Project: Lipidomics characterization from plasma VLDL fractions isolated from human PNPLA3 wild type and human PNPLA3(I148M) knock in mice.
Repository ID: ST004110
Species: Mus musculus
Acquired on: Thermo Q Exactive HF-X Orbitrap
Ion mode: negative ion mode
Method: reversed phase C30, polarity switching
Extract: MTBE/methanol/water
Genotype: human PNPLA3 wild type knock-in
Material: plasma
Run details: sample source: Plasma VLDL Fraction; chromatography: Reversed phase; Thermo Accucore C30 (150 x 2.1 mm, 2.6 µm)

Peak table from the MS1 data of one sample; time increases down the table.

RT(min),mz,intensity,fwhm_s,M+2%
11.70,367.1343,7.0e4,5,-
11.70,500.9063,6.7e4,20,-
11.71,249.0098,1.4e5,23,-
11.71,610.8431,6.3e4,10,-
11.71,814.6005,6.3e4,10,-
11.73,248.8289,1.0e5,26,-
11.75,568.8928,7.3e4,5,-
11.75,536.8638,6.4e4,15,-
11.75,362.8762,6.3e4,11,-
11.78,237.0756,7.1e4,69,-
11.78,484.9552,7.0e4,12,-
11.80,248.9375,1.6e5,7,-
11.80,224.9339,1.4e5,12,-
11.81,362.9413,7.8e4,22,-
11.83,439.4160,7.0e4,13,-
11.86,756.9457,5.5e4,9,-
11.89,403.0932,7.6e4,16,-
11.89,208.0725,7.3e4,15,-
11.89,346.9975,7.0e4,13,-
11.92,250.9805,1.0e5,36,-
11.93,247.7947,9.9e4,19,-
11.93,814.6012,6.4e4,5,-
11.93,301.5263,6.4e4,15,-
11.93,688.9578,5.5e4,10,-
11.95,249.9639,9.9e4,10,-
11.95,294.9538,9.2e4,22,-
11.96,249.1195,9.4e4,13,-
11.96,355.0872,6.2e4,5,-
11.96,534.9314,5.4e4,7,-
11.98,472.9360,8.0e4,25,-
11.98,624.8599,7.8e4,30,-
11.98,616.8712,5.7e4,5,-
11.98,522.9109,4.3e4,11,-
11.99,248.9368,1.5e5,10,-
11.99,311.1691,8.1e4,38,-
12.01,238.0078,1.0e5,173,-
12.01,287.0696,7.0e4,16,-
12.03,812.6286,1.2e5,11,-
12.03,652.8290,9.0e4,41,-
12.03,317.0968,7.3e4,7,-
